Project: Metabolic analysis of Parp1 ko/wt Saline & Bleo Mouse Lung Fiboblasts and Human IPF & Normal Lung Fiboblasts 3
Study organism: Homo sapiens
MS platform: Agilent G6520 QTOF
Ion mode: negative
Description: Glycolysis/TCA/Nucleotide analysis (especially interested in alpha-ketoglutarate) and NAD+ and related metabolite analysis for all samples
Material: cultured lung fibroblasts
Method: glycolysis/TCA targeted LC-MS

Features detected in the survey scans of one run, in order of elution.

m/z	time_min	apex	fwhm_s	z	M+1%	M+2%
431.031	17.27	1.9e3	12	-	-	-
236.987	17.27	1.4e3	11	-	-	-
346.992	17.27	1.2e3	15	-	-	-
118.942	17.27	1.0e3	19	-	-	-
348.964	17.27	9.9e2	7	-	-	-
305.039	17.29	1.6e3	4	-	-	-
273.037	17.29	1.4e3	13	-	-	-
193.049	17.29	9.4e2	20	-	-	-
245.010	17.30	1.0e3	16	-	-	-
270.962	17.30	8.1e2	4	-	-	-
787.024	17.30	8.0e2	15	-	-	-
808.997	17.30	7.7e2	16	-	-	-
525.069	17.32	2.4e3	13	-	-	-
490.042	17.32	1.6e3	12	1	35	-
236.983	17.32	1.6e3	14	-	-	-
306.988	17.32	1.0e3	13	-	-	-
521.055	17.32	8.7e2	14	-	-	-
378.970	17.34	3.3e3	14	-	-	-
387.001	17.34	2.6e3	14	1	18	-
587.018	17.34	1.9e3	4	-	-	-
291.035	17.34	1.4e3	7	-	-	-
571.041	17.34	1.2e3	10	-	-	-
174.951	17.34	1.2e3	14	-	-	-
801.058	17.34	1.0e3	13	-	-	-
404.039	17.34	8.9e2	9	-	-	-
609.072	17.34	8.4e2	11	-	-	-
351.055	17.35	2.2e3	11	-	-	-
817.033	17.35	1.7e3	13	-	-	-
303.032	17.35	1.6e3	15	2	37	-
638.997	17.35	1.0e3	11	-	-	-
408.977	17.35	9.5e2	9	-	-	-
384.985	17.35	8.8e2	6	-	-	-
614.963	17.35	8.6e2	20	-	-	-
399.007	17.35	8.5e2	10	-	-	-
299.006	17.35	8.0e2	10	-	-	-
588.086	17.35	7.4e2	8	-	-	-
541.032	17.37	3.1e3	18	-	-	-
334.951	17.37	2.6e3	21	-	-	-
318.977	17.37	1.9e3	16	-	-	-
134.915	17.37	1.8e3	17	-	-	-
281.002	17.37	1.4e3	19	-	-	-
984.004	17.37	1.4e3	174	-	-	-
296.978	17.37	1.2e3	18	-	-	-
839.014	17.37	9.4e2	13	-	-	-
563.064	17.39	3.5e3	14	1	28	-
319.041	17.39	1.4e3	15	-	-	-
241.217	17.39	1.3e3	110	-	-	-
785.149	17.40	1.5e3	16	1	27	-
741.998	17.40	1.3e3	11	-	-	-
391.569	17.40	1.2e3	16	-	-	-
666.008	17.40	1.0e3	19	-	-	-
763.976	17.40	8.8e2	16	-	-	-
854.989	17.40	8.3e2	18	-	-	-
559.007	17.40	7.8e2	10	-	-	-
336.997	17.42	1.9e3	14	-	-	-
926.041	17.42	1.8e3	19	-	-	-
942.015	17.42	1.6e3	16	1	39	-
654.972	17.42	1.4e3	13	-	-	-
741.989	17.42	1.3e3	18	-	-	-
856.979	17.42	1.1e3	35	-	-	-
558.034	17.42	1.0e3	8	-	-	-
192.957	17.42	9.6e2	13	-	-	-
220.984	17.42	8.3e2	13	-	-	-
888.083	17.44	1.7e3	18	1	28	-
618.084	17.44	1.6e3	18	1	32	-
160.961	17.44	1.1e3	17	-	-	-
780.003	17.44	1.0e3	7	-	-	-
726.021	17.44	8.4e2	18	-	-	-
1063.016	17.44	8.4e2	60	-	-	-
630.947	17.44	8.3e2	6	-	-	-
1008.004	17.44	8.0e2	7	-	-	-
379.998	17.44	8.0e2	18	-	-	-
582.071	17.45	3.0e3	11	-	-	-
904.058	17.45	2.5e3	15	1	33	22
429.019	17.45	2.4e3	13	-	-	-
305.040	17.45	1.7e3	22	-	-	-
200.055	17.45	1.7e3	14	-	-	-
910.066	17.45	1.3e3	20	-	-	-
857.972	17.45	1.1e3	20	-	-	-
681.984	17.45	9.2e2	19	-	-	-
241.010	17.45	7.9e2	18	-	-	-
494.044	17.47	1.7e3	18	1	26	-
620.026	17.47	1.2e3	12	-	-	-
847.050	17.47	1.2e3	15	-	-	-
176.934	17.47	8.7e2	16	-	-	-
693.971	17.47	7.4e2	42	-	-	-
885.011	17.49	1.5e3	12	1	31	33
629.066	17.49	1.1e3	12	-	-	-
466.975	17.49	9.0e2	14	-	-	-
437.071	17.49	8.7e2	20	-	-	-
523.045	17.49	7.9e2	12	-	-	-
927.046	17.49	7.7e2	22	-	-	-
701.990	17.50	1.5e3	21	1	39	50
900.986	17.50	1.3e3	14	-	-	-
717.965	17.50	1.2e3	21	1	37	-
604.018	17.52	2.0e3	5	-	-	-
282.021	17.52	1.9e3	15	-	-	-
863.029	17.52	1.6e3	12	-	-	-
676.936	17.52	1.2e3	12	-	-	-
382.097	17.52	1.2e3	12	-	-	-
359.996	17.52	1.2e3	10	-	-	-
122.027	17.52	8.2e2	16	-	-	-
457.962	17.52	8.1e2	10	-	-	-
660.963	17.54	1.4e3	14	-	-	-
395.972	17.54	1.2e3	14	-	-	-
535.036	17.54	1.2e3	12	-	-	-
640.954	17.54	1.2e3	10	-	-	-
664.114	17.54	1.1e3	13	-	-	-
624.978	17.54	1.1e3	13	-	-	-
272.089	17.54	9.5e2	7	-	-	-
337.045	17.54	9.0e2	7	-	-	-
453.019	17.54	8.3e2	14	-	-	-
989.036	17.54	7.5e2	12	-	-	-
359.123	17.55	2.6e3	14	-	-	-
522.040	17.55	1.8e3	15	-	-	-
116.971	17.55	1.6e3	25	-	-	-
780.017	17.55	1.2e3	6	-	-	-
447.059	17.55	1.1e3	12	-	-	-
1005.974	17.55	1.0e3	38	-	-	-
988.020	17.55	9.0e2	11	-	-	-
662.955	17.55	8.3e2	15	-	-	-
535.111	17.55	8.1e2	10	-	-	-
991.082	17.55	7.7e2	11	-	-	-
605.007	17.57	1.7e3	14	-	-	-
132.939	17.57	1.2e3	58	-	-	-
950.062	17.57	1.1e3	10	-	-	-
223.014	17.57	8.4e2	7	-	-	-
122.024	17.57	8.0e2	7	-	-	-
693.115	17.59	2.9e3	11	1	32	-
463.033	17.59	2.5e3	13	-	-	-
669.102	17.59	1.4e3	10	-	-	-
428.060	17.59	1.3e3	13	-	-	-
424.035	17.59	1.3e3	15	-	-	-
406.008	17.59	1.1e3	10	-	-	-
972.041	17.59	1.0e3	11	-	-	-
516.048	17.59	9.7e2	11	-	-	-
624.983	17.59	9.1e2	12	-	-	-
493.026	17.59	8.1e2	17	-	-	-
1010.021	17.59	7.8e2	110	-	-	-
678.935	17.59	7.6e2	12	-	-	-
384.009	17.60	3.3e3	13	-	-	-
368.036	17.60	2.0e3	13	-	-	-
211.000	17.60	1.9e3	16	-	-	-
583.056	17.60	1.7e3	9	-	-	-
622.149	17.60	1.3e3	9	-	-	-
731.070	17.60	1.3e3	9	-	-	-
516.054	17.60	1.2e3	15	-	-	-
196.061	17.62	2.7e3	12	-	-	-
404.015	17.62	2.6e3	13	-	-	-
134.045	17.62	1.6e3	12	-	-	-
345.011	17.62	1.6e3	17	-	-	-
457.953	17.62	8.3e2	9	-	-	-
382.985	17.62	8.2e2	14	-	-	-
337.053	17.62	7.9e2	12	-	-	-
670.089	17.64	3.0e3	10	-	-	-
421.987	17.64	2.1e3	14	-	-	-
708.045	17.64	1.4e3	12	1	33	-
647.060	17.64	1.1e3	12	-	-	-
249.031	17.64	9.9e2	10	-	-	-
755.981	17.64	9.9e2	79	-	-	-
984.016	17.64	9.4e2	8	-	-	-
145.014	17.64	8.9e2	18	-	-	-
382.979	17.64	7.9e2	8	-	-	-
715.095	17.64	7.6e2	6	-	-	-
313.044	17.65	2.8e3	7	-	-	-
276.089	17.65	2.3e3	17	1	19	-
297.068	17.65	1.8e3	12	-	-	-
398.955	17.65	1.1e3	7	-	-	-
685.006	17.65	7.7e2	14	-	-	-
337.058	17.65	7.5e2	6	-	-	-
396.959	17.67	2.0e3	13	-	-	-
706.993	17.67	1.7e3	51	-	-	-
380.989	17.67	1.4e3	15	-	-	-
967.999	17.67	1.3e3	137	-	-	-
827.985	17.67	1.3e3	76	-	-	-
121.029	17.69	2.7e3	15	-	-	-
165.017	17.69	2.7e3	9	-	-	-
481.985	17.70	3.3e3	11	1	21	-
360.983	17.70	2.5e3	13	-	-	-
313.041	17.70	2.2e3	5	-	-	-
466.012	17.70	1.5e3	13	-	-	-
700.972	17.70	1.1e3	20	-	-	-
395.072	17.70	9.7e2	17	-	-	-
394.953	17.70	9.1e2	17	-	-	-
134.016	17.70	8.8e2	7	-	-	-
401.005	17.70	8.2e2	18	-	-	-
458.960	17.72	2.3e3	10	-	-	-
442.987	17.72	1.2e3	9	-	-	-
356.999	17.72	1.1e3	13	-	-	-
265.041	17.72	9.9e2	8	-	-	-
411.019	17.72	7.6e2	8	-	-	-
556.935	17.74	9.5e2	10	-	-	-
227.202	17.74	7.3e2	16	-	-	-
174.044	17.75	1.1e3	16	-	-	-
445.031	17.75	1.0e3	17	-	-	-
579.962	17.75	1.0e3	9	-	-	-
94.980	17.75	7.3e2	33	-	-	-
165.020	17.77	1.5e3	4	-	-	-
437.073	17.79	1.3e3	28	-	-	-
755.988	17.79	7.9e2	8	-	-	-
